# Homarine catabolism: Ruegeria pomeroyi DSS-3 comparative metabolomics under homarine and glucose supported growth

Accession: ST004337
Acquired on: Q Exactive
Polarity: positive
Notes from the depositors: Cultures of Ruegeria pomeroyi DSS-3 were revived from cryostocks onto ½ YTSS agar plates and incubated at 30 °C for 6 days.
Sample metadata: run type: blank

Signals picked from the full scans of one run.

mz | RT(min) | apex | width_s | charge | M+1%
340.2677 | 3.53 | 1.8e4 | 142 | - | -
148.0957 | 3.53 | 1.8e4 | 27 | - | -
214.1436 | 3.53 | 1.6e4 | 64 | - | -
205.9843 | 3.55 | 2.3e4 | 60 | - | -
124.0395 | 3.56 | 3.7e4 | 37 | - | -
279.8895 | 3.56 | 3.0e4 | 55 | - | -
170.1003 | 3.58 | 3.8e4 | 28 | - | -
97.0845 | 3.58 | 2.3e4 | 28 | - | -
367.3320 | 3.58 | 1.9e4 | 108 | - | -
128.1071 | 3.59 | 5.0e4 | 63 | - | -
350.3264 | 3.59 | 2.0e4 | 89 | - | -
321.8657 | 3.59 | 1.6e4 | 18 | - | -
111.0556 | 3.61 | 1.6e5 | 4 | - | -
127.0868 | 3.61 | 1.6e5 | 4 | - | -
175.0977 | 3.61 | 1.6e5 | 4 | - | -
102.0666 | 3.61 | 1.5e5 | 4 | - | -
150.1026 | 3.61 | 1.5e5 | 5 | - | -
109.0764 | 3.61 | 1.4e5 | 4 | - | -
100.0510 | 3.61 | 1.3e5 | 4 | - | -
81.0454 | 3.61 | 1.3e5 | 53 | - | -
111.0920 | 3.61 | 1.2e5 | 4 | - | -
202.1085 | 3.61 | 1.2e5 | 8 | - | -
209.1029 | 3.61 | 1.1e5 | 4 | - | -
131.0816 | 3.61 | 1.1e5 | 6 | - | -
141.0659 | 3.61 | 1.1e5 | 19 | - | -
145.0972 | 3.61 | 1.1e5 | 4 | - | -
123.0555 | 3.61 | 1.1e5 | 4 | - | -
233.1140 | 3.61 | 1.1e5 | 8 | - | -
96.0562 | 3.61 | 1.1e5 | 4 | - | -
126.1028 | 3.61 | 1.1e5 | 5 | - | -
232.1194 | 3.61 | 1.0e5 | 4 | - | -
195.0879 | 3.61 | 1.0e5 | 4 | - | -
139.0866 | 3.61 | 1.0e5 | 4 | - | -
115.0869 | 3.61 | 8.8e4 | 5 | - | -
89.0715 | 3.61 | 7.4e4 | 4 | - | -
85.0403 | 3.61 | 7.4e4 | 4 | - | -
143.0815 | 3.61 | 7.1e4 | 5 | - | -
127.0616 | 3.61 | 7.1e4 | 4 | - | -
203.1048 | 3.61 | 6.9e4 | 6 | - | -
130.0612 | 3.61 | 6.9e4 | 4 | - | -
87.0923 | 3.61 | 6.7e4 | 4 | - | -
111.0668 | 3.61 | 6.4e4 | 4 | - | -
204.1238 | 3.61 | 6.3e4 | 5 | - | -
107.0607 | 3.61 | 6.3e4 | 8 | - | -
99.0921 | 3.61 | 5.5e4 | 4 | - | -
120.0559 | 3.61 | 4.6e4 | 6 | - | -
69.0455 | 3.61 | 4.3e4 | 19 | - | -
121.0763 | 3.61 | 4.3e4 | 5 | - | -
127.0503 | 3.61 | 4.2e4 | 5 | - | -
115.0505 | 3.61 | 3.7e4 | 38 | - | -
226.1292 | 3.61 | 3.5e4 | 6 | - | -
157.0973 | 3.61 | 3.4e4 | 7 | - | -
141.1022 | 3.61 | 3.4e4 | 8 | - | -
114.0553 | 3.61 | 3.4e4 | 10 | - | -
262.1430 | 3.61 | 3.0e4 | 6 | - | -
111.0802 | 3.61 | 2.8e4 | 6 | - | -
100.0874 | 3.61 | 2.8e4 | 7 | - | -
132.0769 | 3.61 | 2.5e4 | 6 | - | -
198.1235 | 3.61 | 2.4e4 | 6 | - | -
231.1232 | 3.61 | 2.1e4 | 8 | - | -
228.1234 | 3.61 | 1.9e4 | 16 | - | -
172.0909 | 3.63 | 1.2e5 | 21 | - | -
133.0635 | 3.63 | 2.5e4 | 17 | - | -
408.3680 | 3.63 | 1.4e4 | 24 | - | -
154.0802 | 3.64 | 7.1e4 | 18 | - | -
183.1017 | 3.64 | 1.5e4 | 43 | - | -
191.9607 | 3.66 | 6.8e4 | 44 | - | -
231.9854 | 3.66 | 4.6e4 | 23 | - | -
207.9839 | 3.66 | 2.3e4 | 34 | - | -
323.8655 | 3.66 | 1.9e4 | 42 | - | -
154.0499 | 3.67 | 3.7e4 | 32 | - | -
173.1001 | 3.69 | 3.8e4 | 14 | - | -
398.3741 | 3.71 | 1.9e4 | 27 | - | -
79.0423 | 3.71 | 1.5e4 | 39 | - | -
134.0601 | 3.72 | 5.1e4 | 13 | - | -
106.9049 | 3.74 | 4.7e4 | 54 | - | -
108.9046 | 3.74 | 4.6e4 | 46 | - | -
225.1963 | 3.74 | 1.5e4 | 26 | - | -
355.3682 | 3.77 | 1.9e4 | 147 | - | -
174.1125 | 3.77 | 1.8e4 | 59 | - | -
140.9591 | 3.77 | 1.6e4 | 59 | - | -
60.0673 | 3.77 | 1.5e4 | 19 | - | -
240.1705 | 3.77 | 1.5e4 | 16 | - | -
186.1125 | 3.78 | 1.7e4 | 59 | - | -
160.0605 | 3.80 | 2.6e4 | 32 | - | -
399.9112 | 3.80 | 1.5e4 | 46 | - | -
681.4841 | 3.80 | 1.5e4 | 11 | - | -
150.0853 | 3.80 | 1.4e4 | 26 | - | -
87.0640 | 3.80 | 1.4e4 | 17 | - | -
133.0634 | 3.82 | 2.7e4 | 9 | - | -
60.0582 | 3.83 | 7.1e4 | 14 | - | -
227.2005 | 3.83 | 1.8e4 | 29 | - | -
397.9121 | 3.83 | 1.6e4 | 46 | - | -
125.0963 | 3.83 | 1.5e4 | 54 | - | -
191.1642 | 3.85 | 1.7e4 | 13 | - | -
220.1697 | 3.85 | 1.6e4 | 32 | - | -
116.0709 | 3.86 | 8.4e4 | 25 | - | -
137.0822 | 3.88 | 1.5e5 | 7 | - | -
117.0662 | 3.88 | 1.4e5 | 4 | - | -
89.0715 | 3.88 | 1.4e5 | 4 | - | -
